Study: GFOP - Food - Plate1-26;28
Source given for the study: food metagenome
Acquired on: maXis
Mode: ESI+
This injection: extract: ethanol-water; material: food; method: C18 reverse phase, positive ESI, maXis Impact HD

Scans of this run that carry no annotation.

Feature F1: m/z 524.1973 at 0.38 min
```
	182.0810, 100
	165.0545, 90
	136.0748, 76
	145.0494, 27
	123.0434, 13
	183.0865, 11
	166.0563, 9
	185.0923, 9
	163.0594, 8
	147.0457, 7
	119.0491, 6
	127.0380, 5
	329.0830, 5
	85.0279, 5
	365.1078, 5
	137.0767, 5
	97.0283, 4
	191.0389, 4
	182.0367, 3
	109.0268, 3
	268.1049, 3
	186.0720, 3
	148.0481, 3
	330.0898, 2
	325.1143, 2
	263.0512, 2
	175.0896, 2
	200.0461, 2
	124.0462, 2
	272.0701, 2
	146.0523, 2
```

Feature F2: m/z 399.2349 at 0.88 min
```
	399.2372, 100
	197.1270, 59
	158.0922, 42
	175.1185, 23
	116.0698, 22
	129.0637, 19
	86.0928, 10
	198.1305, 9
	382.2055, 8
	271.1747, 8
	133.0950, 7
	159.0972, 7
	169.1350, 5
```

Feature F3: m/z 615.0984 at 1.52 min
```
	147.0431, 100
	169.0258, 97
	319.0426, 73
	173.0058, 29
	170.0292, 11
	148.0476, 10
	320.0435, 9
	267.0482, 5
	187.0353, 5
	257.0349, 5
```

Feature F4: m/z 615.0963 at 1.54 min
```
	169.0258, 100
	147.0440, 96
	319.0437, 84
	173.0059, 36
	317.1106, 15
	320.0476, 12
	148.0495, 12
	170.0289, 6
	119.0479, 6
	267.0391, 5
	187.0357, 4
	285.0559, 3
	318.0629, 3
	318.1152, 3
```

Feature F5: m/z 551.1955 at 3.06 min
```
	551.1958, 100
	489.1975, 17
	490.1986, 7
	491.1708, 4
	407.1460, 4
	187.0188, 2
	419.1571, 2
	449.1588, 2
	461.1138, 2
```

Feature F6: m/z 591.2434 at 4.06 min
```
	241.0856, 100
	285.0747, 20
	242.0885, 17
	301.0670, 14
	297.1461, 13
	127.0387, 7
	286.0777, 5
	298.1488, 5
```

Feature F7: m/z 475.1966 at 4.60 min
```
	257.0804, 100
	313.1428, 38
	258.0841, 18
	314.1466, 9
	211.0754, 4
	239.0707, 3
	229.0854, 2
	147.0400, 2
```

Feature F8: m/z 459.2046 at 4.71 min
```
	241.0863, 100
	297.1451, 31
	242.0894, 15
	298.1528, 5
```

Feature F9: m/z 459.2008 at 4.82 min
```
	241.0856, 100
	297.1489, 33
	242.0893, 16
	298.1515, 7
	295.1337, 3
	195.0814, 2
```

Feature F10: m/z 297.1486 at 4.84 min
```
	241.0868, 100
	195.0805, 18
	107.0485, 17
	242.0895, 15
	147.0409, 11
	157.0672, 7
	167.0848, 7
	194.0756, 6
	223.0715, 6
	213.0911, 6
	167.0580, 5
	198.0682, 5
	145.0650, 5
	226.0610, 5
	185.0952, 5
	121.0266, 5
	177.0724, 5
	178.0743, 4
	169.0704, 4
```

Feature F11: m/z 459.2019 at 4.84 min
```
	241.0855, 100
	297.1493, 26
	242.0888, 13
	298.1506, 6
	223.0747, 3
```

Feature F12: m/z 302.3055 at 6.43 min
```
	302.3068, 100
	284.2951, 15
	88.0748, 9
	106.0846, 9
	258.2782, 5
	102.0905, 4
```

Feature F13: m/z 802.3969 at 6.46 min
```
	556.3038, 100
	337.2726, 79
	557.3095, 26
	338.2783, 24
	152.0703, 21
	586.3134, 15
	538.2930, 15
	604.3275, 12
	140.0691, 10
	188.0895, 10
	294.0755, 9
	478.2903, 8
	220.0358, 8
	122.0594, 8
	802.3928, 7
	368.1570, 5
	568.3033, 5
	766.3873, 5
	170.0824, 4
	206.1064, 4
	587.2997, 4
	189.0922, 4
	339.2885, 4
	785.3926, 4
	350.1450, 4
	539.2910, 3
	556.2359, 3
	605.3139, 3
	153.0742, 3
	558.3216, 3
	606.3234, 3
	622.3323, 3
	337.2209, 3
	588.3260, 3
	784.4067, 3
```

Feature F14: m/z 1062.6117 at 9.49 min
```
	597.4874, 100
	598.4911, 39
	220.0371, 15
	816.5218, 11
	599.4957, 9
	152.0710, 9
	466.1335, 8
	817.5189, 7
	1062.6182, 4
	430.1134, 3
	250.0485, 3
	268.0555, 3
	864.5394, 2
	865.5427, 2
	448.1172, 2
	263.2346, 2
	1027.5854, 2
	1026.5856, 2
```

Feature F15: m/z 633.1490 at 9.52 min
```
	633.1504, 100
	357.0686, 19
	356.0685, 10
	223.0619, 7
	301.0597, 7
	285.0121, 7
	355.0689, 6
	287.0074, 6
	286.0128, 6
	225.0553, 5
	299.0613, 5
	358.0664, 4
	300.0643, 4
	224.0670, 4
	361.0281, 4
	360.0335, 4
	373.1016, 3
	167.0559, 3
	359.0620, 3
	73.0462, 3
	268.9909, 2
	226.0419, 2
	359.0323, 2
	283.0444, 2
	372.1021, 2
	342.0157, 1
	227.0412, 1
	302.0598, 1
	341.0168, 1
	431.0786, 1
```

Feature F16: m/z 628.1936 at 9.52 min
```
	355.0700, 100
	299.0612, 59
	223.0637, 53
	285.0088, 31
	356.0704, 30
	359.0289, 29
	225.0434, 28
	357.0652, 25
	371.1007, 21
	300.0635, 15
	297.0817, 14
	167.0537, 14
	281.0511, 13
	224.0656, 11
	267.0023, 11
	360.0282, 11
	301.0601, 9
	373.0842, 9
	286.0082, 9
	372.0998, 8
	287.0063, 7
	226.0425, 6
	429.0867, 6
	361.0244, 6
	73.0478, 5
	430.0924, 4
	149.0405, 4
	282.0545, 4
	341.0127, 4
	365.1152, 4
	91.0581, 4
	303.0207, 4
	304.0178, 3
	625.0330, 3
	268.9914, 3
	447.1217, 3
```

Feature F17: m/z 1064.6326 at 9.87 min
```
	599.5035, 100
	600.5078, 41
	818.5316, 16
	220.0367, 15
	819.5370, 9
	601.5096, 8
	466.1310, 8
	1064.6237, 7
	152.0705, 5
	250.0470, 4
	430.1111, 3
	263.2374, 3
	448.1221, 3
	848.5408, 2
	1028.5972, 2
	268.0583, 2
	1046.6168, 2
```

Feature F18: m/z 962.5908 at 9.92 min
```
	962.5883, 100
	681.3437, 7
	683.3640, 7
	736.5401, 5
	365.1065, 5
	682.3465, 3
	684.3641, 3
	736.4927, 3
	737.5402, 2
```

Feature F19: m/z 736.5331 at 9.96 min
```
	736.5344, 100
	482.3114, 1
```

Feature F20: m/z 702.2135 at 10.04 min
```
	355.0702, 100
	223.0626, 49
	365.1081, 41
	359.0270, 40
	299.0593, 37
	285.0092, 30
	371.1032, 25
	356.0698, 17
	297.0812, 16
	357.0691, 15
	225.0396, 15
	281.0508, 15
	372.1027, 14
	184.0745, 13
	300.0634, 13
	360.0318, 13
	429.0905, 12
	224.0613, 12
	341.0217, 12
	361.0303, 11
	430.0864, 10
	167.0534, 7
	446.1226, 7
	339.2926, 7
	73.0436, 6
	445.1236, 6
	149.0451, 6
	286.0095, 5
```

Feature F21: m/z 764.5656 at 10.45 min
```
	764.5660, 100
	365.1002, 2
	184.0727, 2
```

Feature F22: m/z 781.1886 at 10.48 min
```
	781.1885, 100
	184.0728, 23
	357.0701, 18
	355.0694, 15
	356.0686, 11
	223.0663, 8
	361.0264, 7
	359.0289, 6
	360.0315, 6
	431.0884, 6
	299.0634, 6
	285.0091, 6
	371.1010, 6
	300.0622, 5
	373.0981, 4
	301.0573, 4
	358.0667, 4
	372.0988, 4
	287.0111, 4
	447.1135, 3
	225.0609, 3
	365.1044, 3
	374.1040, 3
	149.0464, 3
	430.0945, 3
	185.0747, 3
	446.1188, 2
	617.5075, 2
	224.0603, 2
	286.0078, 2
```

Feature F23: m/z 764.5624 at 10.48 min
```
	764.5637, 100
	184.0714, 11
	365.1004, 5
	190.9025, 5
	620.4699, 3
```

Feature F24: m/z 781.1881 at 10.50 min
```
	781.1879, 100
	184.0737, 17
	357.0695, 16
	355.0703, 14
	356.0684, 10
	299.0608, 10
	223.0619, 9
	373.0983, 7
	360.0301, 7
	300.0647, 6
	361.0250, 6
	285.0127, 6
	225.0459, 5
	358.0626, 4
	301.0600, 4
	372.0952, 4
	167.0549, 4
	359.0319, 4
	430.0797, 3
	281.0490, 3
	432.0839, 3
	431.0844, 3
	375.0771, 3
	224.0685, 3
	371.1059, 3
	343.0160, 2
	429.0766, 2
	298.0793, 2
	282.0556, 2
	374.0811, 2
	297.0805, 2
	357.0078, 2
	415.0380, 2
	283.0428, 2
```

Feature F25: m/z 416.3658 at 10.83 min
```
	151.0752, 100
	416.3646, 17
	150.0682, 17
	191.1043, 16
	152.0764, 8
	177.0907, 8
	80.9489, 7
	123.0797, 5
	192.1123, 4
	122.0726, 3
```

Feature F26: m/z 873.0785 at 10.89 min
```
	873.0775, 100
	575.5030, 35
	365.1041, 21
	366.1123, 7
	190.8986, 6
	533.3357, 6
```

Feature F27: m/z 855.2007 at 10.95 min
```
	855.2036, 100
	355.0706, 35
	356.0713, 28
	357.0668, 19
	299.0617, 19
	359.0268, 13
	361.0257, 10
	360.0339, 9
	223.0641, 9
	372.1033, 9
	285.0133, 9
	371.1016, 8
	430.0902, 8
	287.0061, 8
	373.0992, 7
	300.0654, 7
	358.0742, 7
	431.0874, 6
	301.0635, 6
	365.1043, 6
	341.0173, 5
	167.0548, 4
	297.0786, 4
	286.0081, 4
	225.0559, 4
	447.1231, 4
	374.0903, 4
	282.0485, 3
	224.0636, 3
	359.0635, 3
	358.0446, 3
	281.0486, 3
	432.0913, 3
	239.0979, 3
	429.0854, 3
```

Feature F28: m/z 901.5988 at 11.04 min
```
	901.5954, 100
	601.5174, 12
	326.0590, 8
	602.5286, 6
	200.1251, 4
	784.4832, 3
	649.4220, 3
	417.2504, 2
```

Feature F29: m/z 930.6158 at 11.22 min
```
	930.6175, 100
	762.5057, 22
	763.5063, 12
	164.0087, 9
	621.4789, 7
	719.4532, 5
	533.3308, 3
	120.9644, 3
	765.5135, 3
	707.4469, 3
	326.0600, 3
	600.5237, 3
	649.4132, 3
	365.0999, 3
	417.2449, 3
	622.4885, 3
```

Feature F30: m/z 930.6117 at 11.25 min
```
	930.6176, 100
	762.5033, 32
	763.5069, 14
	719.4586, 9
	621.4828, 7
	164.0079, 7
	365.1014, 5
	720.4697, 4
	599.4931, 4
	928.6850, 4
	326.0631, 3
	764.5222, 3
```

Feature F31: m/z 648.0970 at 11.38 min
```
	648.0950, 100
	632.0673, 10
	365.1078, 8
	645.4353, 7
	633.0872, 7
	632.4054, 7
	632.7382, 7
```

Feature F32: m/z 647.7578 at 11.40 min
```
	647.7571, 100
	632.4241, 13
	632.0880, 10
	533.3318, 5
	475.2924, 5
```

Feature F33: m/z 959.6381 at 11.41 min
```
	959.6385, 100
	649.4092, 3
	765.4922, 3
```

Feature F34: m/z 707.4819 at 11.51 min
```
	639.4962, 100
	640.5001, 51
	641.5057, 15
	365.1062, 4
```

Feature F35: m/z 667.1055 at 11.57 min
```
	667.1058, 100
	651.4393, 7
	533.3271, 6
	365.1046, 5
```

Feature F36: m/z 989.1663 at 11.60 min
```
	989.1633, 100
	986.6904, 6
```

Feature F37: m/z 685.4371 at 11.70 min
```
	685.4360, 100
	683.4385, 3
```

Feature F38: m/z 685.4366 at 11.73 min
```
	685.4360, 100
	683.4391, 1
```

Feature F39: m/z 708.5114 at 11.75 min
```
	663.4523, 100
	551.3284, 93
	607.3913, 82
	495.2648, 65
	664.4587, 47
	608.3942, 38
	552.3337, 36
	496.2666, 23
	665.4590, 10
	705.4651, 8
	609.4042, 8
	497.2720, 7
	439.2069, 7
	705.7994, 6
	553.3511, 5
	706.1422, 5
	440.2026, 5
	607.3234, 4
	577.4409, 4
	706.7961, 3
```

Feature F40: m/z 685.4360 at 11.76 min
```
	685.4362, 100
```
